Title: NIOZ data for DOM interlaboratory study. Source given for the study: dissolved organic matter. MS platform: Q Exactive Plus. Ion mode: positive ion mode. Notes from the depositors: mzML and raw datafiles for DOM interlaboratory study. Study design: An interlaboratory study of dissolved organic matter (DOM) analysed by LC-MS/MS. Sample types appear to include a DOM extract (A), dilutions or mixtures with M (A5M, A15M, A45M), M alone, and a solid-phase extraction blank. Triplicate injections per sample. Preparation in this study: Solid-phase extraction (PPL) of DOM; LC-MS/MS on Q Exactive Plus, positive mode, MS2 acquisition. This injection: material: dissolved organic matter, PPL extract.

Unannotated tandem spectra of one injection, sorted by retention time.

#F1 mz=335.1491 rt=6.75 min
strong (>30%): 335.1478 275.1281 257.1171
medium (5-30%): 215.1067 229.1223 201.0912 187.1120 289.1436 317.1378 243.1014 303.1246 173.0963 317.1749 229.0863 243.1379 171.1172 261.1110 275.0918 215.0706 201.1277 211.1120 271.1331

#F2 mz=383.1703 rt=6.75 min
strong (>30%): 383.1747 245.1170 305.1386 273.1118 227.1074 333.1337 231.1013 203.1067 185.0965
medium (5-30%): 287.1275 173.0964 351.1458 291.1229 259.1332 189.0916 109.0651 291.0857 255.1021 175.0756 217.1226 213.0923 191.1071

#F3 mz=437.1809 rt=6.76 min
strong (>30%): 437.1872
medium (5-30%): 359.1496 419.1692 299.1280 405.1595 387.1444 313.1438 285.1122 341.1388 257.1168 327.1228 271.1314 345.1334 239.1068 377.1635 215.1063 211.1117 281.1171 363.1444 199.1112 173.0964 83.0498

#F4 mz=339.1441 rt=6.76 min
strong (>30%): 339.1412 261.1114
medium (5-30%): 219.1007 201.0912 307.1176 233.1163 279.1231 247.0953 173.0964 229.0855 187.0756 159.0807 191.1065 215.1071 205.0858 289.1063 177.0915 161.0961 119.0858 145.1012 243.1014 321.1363

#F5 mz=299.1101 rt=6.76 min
strong (>30%): 299.1083
medium (5-30%): 271.0832 239.1057 221.1153 211.1132 289.0958 207.1002 225.1292 189.0911 207.0645 161.0964 179.0693 147.0806 161.0599 175.1118 111.0444 193.0851 179.1070 239.1425 133.1014 183.1164 253.1202

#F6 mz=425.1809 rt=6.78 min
strong (>30%): 347.1495 315.1225 227.1074 287.1283 375.1438 173.0960 329.1380 109.0651 333.1335 241.1228 269.1171 245.1169 273.1128 231.1011 255.1030 393.1597 259.0970 287.0927 301.1073 189.0913 215.1068 213.0928

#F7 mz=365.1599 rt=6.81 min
strong (>30%): 365.1580
medium (5-30%): 287.1281 305.1391 245.1171 227.1070 259.1334 273.1125 333.1336 347.1492 199.1121 231.1015 241.1229 319.1542 213.0914 255.1021 185.0959 173.0962 217.1224 315.1230 203.1070 187.1120 259.0975

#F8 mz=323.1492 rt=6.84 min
strong (>30%): 323.1477 245.1171 217.1224 203.1068 263.1282 291.1226 217.0864 189.0915 109.0651 231.1009
medium (5-30%): 175.1118 175.0756 305.1386 157.1013 203.0703 161.0962 185.0963 273.1120 263.0915 277.1439 133.1015 259.1327

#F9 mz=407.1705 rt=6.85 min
strong (>30%): 407.1686
medium (5-30%): 329.1382 389.1587 375.1437 269.1171 287.1277 241.1226 283.1323 347.1487 315.1230 255.1015 301.1434 357.1340 297.1124 343.1540 255.1383 213.0911 311.1271 361.1640 199.1124 227.1071 269.1512

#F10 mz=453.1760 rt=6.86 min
strong (>30%): 453.1739
medium (5-30%): 421.1477 343.1180 375.1421 269.1180 315.1235 329.1407 403.1336 227.1060 301.1086 297.1125 83.0497 311.1289 435.1668 357.1351 163.0756 255.1016 241.1224 109.0652 361.1288 393.1581 301.1446

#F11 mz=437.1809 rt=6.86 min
strong (>30%): 419.1678 359.1493 253.1226 405.1574 327.1227 271.1330 313.1433 299.1280 257.1168 341.1384 377.1639 285.1114 345.1344 317.1392 239.1081 299.0915 173.0960 271.0964 281.1171 387.1435 135.0807 109.0651

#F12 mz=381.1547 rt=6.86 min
strong (>30%): 381.1508
medium (5-30%): 303.1215 243.1018 349.1263 363.1426 215.1067 271.0955 261.1111 289.1061 321.1333 257.1166 201.0910 173.0961 275.1270 229.1217 157.1009 303.1584 285.1109 229.0864 199.1118 285.1468 243.1393

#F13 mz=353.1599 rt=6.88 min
strong (>30%): 353.1577 275.1279 215.1068 261.1124
medium (5-30%): 233.1168 219.1008 247.1328 229.1225 293.1394 173.0961 201.0917 321.1332 243.1009 187.1123 303.1231 159.1167 335.1490 159.0806 257.1172 189.0910 247.0949 205.0859

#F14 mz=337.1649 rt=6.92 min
strong (>30%): 337.1628 259.1328 231.1014 217.0862 245.1167 259.0966 203.1068 217.1221 231.1377 189.0912 277.1077 319.1543
medium (5-30%): 245.0807 305.1385 277.1439 305.1021 199.1118 291.1595 185.0960 173.0961 287.1278 241.1225

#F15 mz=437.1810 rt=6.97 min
strong (>30%): 437.1866
medium (5-30%): 327.1225 299.1276 359.1487 419.1665 345.1337 405.1547 377.1620 239.1074 313.1434 285.1117 331.1534 281.1171 387.1405 313.1064 257.1174 173.0961 271.1330 253.1225 215.1074 229.1216 341.1384

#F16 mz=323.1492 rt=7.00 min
strong (>30%): 323.1473 245.1170
medium (5-30%): 203.1067 217.1224 231.1011 263.1265 109.0652 189.0912 291.1236 217.0863 203.0706 175.1119 185.0963 81.0705 277.1439 305.1390 273.1122 161.0965 175.0755 199.1117 249.1103 157.1013

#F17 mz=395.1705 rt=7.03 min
strong (>30%): 395.1686 317.1382
medium (5-30%): 257.1175 303.1232 243.1019 299.1276 363.1441 215.1072 335.1491 229.1224 285.1122 275.1282 271.1328 201.0908 229.0865 377.1559 345.1335 243.1381 211.1126 289.1436 173.0957 271.0999

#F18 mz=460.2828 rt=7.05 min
strong (>30%): 460.2823 406.2952 98.0969
medium (5-30%): 424.3056 254.2115 392.2794 248.1638
weak (<5%): 391.2728 234.1488 236.2003 266.1743 410.2905 393.1540 107.0858 245.1172 105.0700 95.0494 135.0801 95.0859 273.1121

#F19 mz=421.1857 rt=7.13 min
strong (>30%): 421.1841
medium (5-30%): 389.1624 343.1536 283.1323 325.1431 361.1641 403.1742 311.1275 269.1166 297.1477 329.1386 255.1024 315.1585 301.1433 297.1115 213.0906 241.1220 283.0970 371.1486 315.1225 229.1211 255.1377

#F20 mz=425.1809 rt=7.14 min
strong (>30%): 315.1230 287.1276 59.0499 333.1334 347.1493 329.1382 273.1117 227.1065 393.1554 301.1434 245.1164 375.1439 259.0970 213.0916 231.1006 365.1609 173.0964 189.0913 269.1161 83.0498 351.1448 109.0650

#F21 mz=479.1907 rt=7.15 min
strong (>30%): 479.1903
medium (5-30%): 447.1747 461.1755 341.1393 387.1443 401.1576 369.1295 435.1984 323.1271 159.1492 327.1232 109.0651 295.1327 355.1538 299.1282 83.0497 147.0806 173.0963 253.1221 267.1378 211.1123 383.1468

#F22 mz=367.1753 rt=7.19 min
strong (>30%): 367.1739 289.1433 229.1222 257.1171 317.1383 215.1071 275.0923 201.0909 173.0962 275.1278 335.1493 243.1380 229.0870 247.0955 247.1326 187.1117 349.1651 261.1110 307.1514 307.1216 271.1330 219.1014

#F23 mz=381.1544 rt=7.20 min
strong (>30%): 381.1516
medium (5-30%): 303.1228 261.1122 243.1018 215.1072 349.1281 289.1070 201.0915 229.1221 243.1384 257.1175 275.1280 229.0863 187.1118 247.0959 173.0963 303.1588 331.1509 321.1349 331.1169 219.1007 271.0972

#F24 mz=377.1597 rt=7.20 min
strong (>30%): 377.1575
medium (5-30%): 137.0600 359.1485 271.1325 317.1381 331.1531 81.0705 299.1276 257.1171 345.1331 229.1227 211.1116 109.0650 203.0704 285.1479 253.1226 285.1117 215.1065 239.1065 243.1013 243.1377 107.0495

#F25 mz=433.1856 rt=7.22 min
strong (>30%): 415.1736 401.1619 355.1545 373.1671 295.1325 327.1590 267.1375 323.1275 309.1485 309.1109 313.1440 369.1729 387.1824 173.0960 135.0805 341.1386 373.1252 383.1486 107.0857 269.1159 147.0806 109.0647

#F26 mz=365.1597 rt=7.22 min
strong (>30%): 365.1575
medium (5-30%): 287.1274 227.1067 245.1169 305.1384 333.1334 259.1322 241.1225 273.1123 231.1018 213.0909 199.1116 315.1228 319.1541 185.0963 217.1226 255.1012 157.1013 287.1632 203.1073 291.1230 213.1274

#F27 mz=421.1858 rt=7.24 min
strong (>30%): 421.1841
medium (5-30%): 283.1328 343.1539 403.1743 389.1638 361.1668 269.1179 297.1483 371.1507 315.1586 329.1384 255.1376 375.1826 241.1230 255.1008 109.0650 283.0972 215.1065 227.1072 265.1237 311.1278 273.1104

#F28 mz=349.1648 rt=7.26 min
strong (>30%): 349.1636
medium (5-30%): 271.1325 229.1220 331.1541 243.1380 289.1437 257.1174 303.1592 243.1020 317.1389 229.0866 215.1068 285.1483 225.1274 173.0962 275.1281 211.1122 299.1276 187.1118 289.1070 185.0959 171.1171

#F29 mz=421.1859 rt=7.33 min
strong (>30%): 421.1845
medium (5-30%): 343.1539 311.1278 283.1325 269.1178 329.1384 241.1230 371.1477 361.1647 389.1630 403.1743 297.1483 315.1230 315.1596 227.1073 301.1112 269.1511 301.1421 347.1485 255.1018 325.1440 389.1212

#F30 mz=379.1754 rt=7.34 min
strong (>30%): 379.1732
medium (5-30%): 301.1433 227.1069 241.1220 347.1503 259.1321 287.1277 319.1545 329.1383 259.0964 361.1644 213.1265 305.1378 269.1176 273.1484 199.1122 333.1696 185.0960 213.0914 283.1328 255.1365 273.1120
